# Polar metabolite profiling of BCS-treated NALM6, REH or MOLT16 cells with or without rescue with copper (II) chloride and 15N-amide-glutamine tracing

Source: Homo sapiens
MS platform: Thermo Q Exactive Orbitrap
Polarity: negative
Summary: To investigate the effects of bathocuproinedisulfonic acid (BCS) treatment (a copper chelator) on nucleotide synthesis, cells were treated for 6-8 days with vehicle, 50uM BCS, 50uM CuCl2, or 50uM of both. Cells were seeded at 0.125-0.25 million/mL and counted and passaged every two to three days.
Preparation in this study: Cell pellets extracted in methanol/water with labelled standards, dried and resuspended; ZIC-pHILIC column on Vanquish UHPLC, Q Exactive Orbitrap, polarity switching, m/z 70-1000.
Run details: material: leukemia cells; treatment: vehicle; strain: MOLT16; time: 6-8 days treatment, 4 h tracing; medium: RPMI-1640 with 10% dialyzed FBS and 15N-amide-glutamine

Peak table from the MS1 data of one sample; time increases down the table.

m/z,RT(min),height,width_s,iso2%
246.031,7.26,2.5e5,6,-
558.022,7.26,2.3e5,7,-
465.101,7.26,1.6e5,11,-
351.960,7.26,1.5e5,10,-
114.058,7.26,2.6e6,19,-
121.001,7.26,2.4e6,10,-
165.998,7.26,1.8e6,12,-
71.014,7.26,1.3e6,7,-
207.052,7.26,1.1e6,12,-
203.038,7.26,9.2e5,7,-
112.990,7.26,7.5e5,31,-
158.016,7.26,6.7e5,7,-
390.050,7.26,6.7e5,9,14
134.051,7.26,6.1e5,12,-
291.009,7.26,5.4e5,9,-
151.053,7.26,5.1e5,12,-
165.068,7.26,4.7e5,13,-
153.068,7.26,4.6e5,12,-
579.002,7.26,4.0e5,9,-
381.031,7.26,3.4e5,9,-
135.058,7.26,3.4e5,19,-
204.052,7.26,3.4e5,13,-
322.998,7.26,3.1e5,9,-
169.063,7.26,3.1e5,12,-
254.016,7.26,3.0e5,9,-
202.037,7.26,2.9e5,13,-
183.079,7.26,2.8e5,12,-
193.036,7.26,2.8e5,13,-
394.756,7.26,2.8e5,13,-
122.009,7.26,2.6e5,10,-
203.057,7.26,2.6e5,10,-
133.042,7.26,2.2e5,10,-
242.025,7.26,2.1e5,9,-
269.078,7.26,2.0e5,12,-
125.037,7.26,1.9e5,10,-
283.094,7.26,1.9e5,11,-
345.028,7.26,1.8e5,5,-
523.076,7.26,1.8e5,9,-
91.250,7.26,1.8e5,9,-
237.063,7.26,1.7e5,11,-
368.982,7.26,1.5e5,10,-
315.073,7.26,1.5e5,9,-
184.026,7.26,1.4e5,12,-
258.062,7.26,1.3e5,13,-
378.989,7.28,6.0e5,9,-
447.060,7.28,3.7e5,9,-
407.064,7.28,3.2e5,10,-
393.050,7.28,3.2e5,9,-
571.016,7.28,2.5e5,8,-
513.047,7.28,1.7e5,10,-
377.054,7.28,1.6e5,9,-
321.002,7.29,2.9e6,10,-
124.000,7.29,2.7e6,12,-
89.025,7.29,2.7e6,13,-
335.063,7.29,2.1e6,10,2
146.047,7.29,1.1e6,12,-
142.016,7.29,1.0e6,10,-
557.019,7.29,9.8e5,9,-
217.036,7.29,8.7e5,12,-
385.090,7.29,8.6e5,10,-
174.042,7.29,7.0e5,12,-
197.032,7.29,7.0e5,10,-
275.041,7.29,6.8e5,10,-
123.058,7.29,6.8e5,10,-
231.052,7.29,5.8e5,13,-
247.047,7.29,5.5e5,10,-
203.021,7.29,5.2e5,9,-
187.026,7.29,5.1e5,10,-
192.053,7.29,4.3e5,9,-
235.047,7.29,4.2e5,9,-
313.105,7.29,4.1e5,12,-
342.095,7.29,3.5e5,10,-
288.976,7.29,3.3e5,9,-
439.046,7.29,3.2e5,7,-
72.993,7.29,2.6e5,16,-
137.037,7.29,2.5e5,65,-
115.042,7.29,2.5e5,79,-
175.015,7.29,2.5e5,13,-
140.037,7.29,2.4e5,32,-
255.063,7.29,2.3e5,18,-
189.042,7.29,2.2e5,7,-
353.073,7.29,2.0e5,10,-
274.038,7.29,1.7e5,6,-
415.100,7.29,1.7e5,10,-
221.031,7.29,1.6e5,8,-
247.064,7.29,1.6e5,6,-
284.042,7.29,1.6e5,13,-
300.073,7.29,1.5e5,10,-
232.047,7.29,1.4e5,7,-
623.123,7.29,1.4e5,7,-
229.084,7.29,1.4e5,11,-
249.062,7.31,9.1e5,12,-
256.047,7.31,6.8e5,10,-
303.084,7.31,3.6e5,11,-
423.060,7.31,2.4e5,10,-
257.031,7.31,2.3e5,9,-
359.111,7.31,1.7e5,9,-
244.008,7.31,1.5e5,9,-
286.057,7.31,1.3e5,10,-
230.011,7.31,3.0e6,9,-
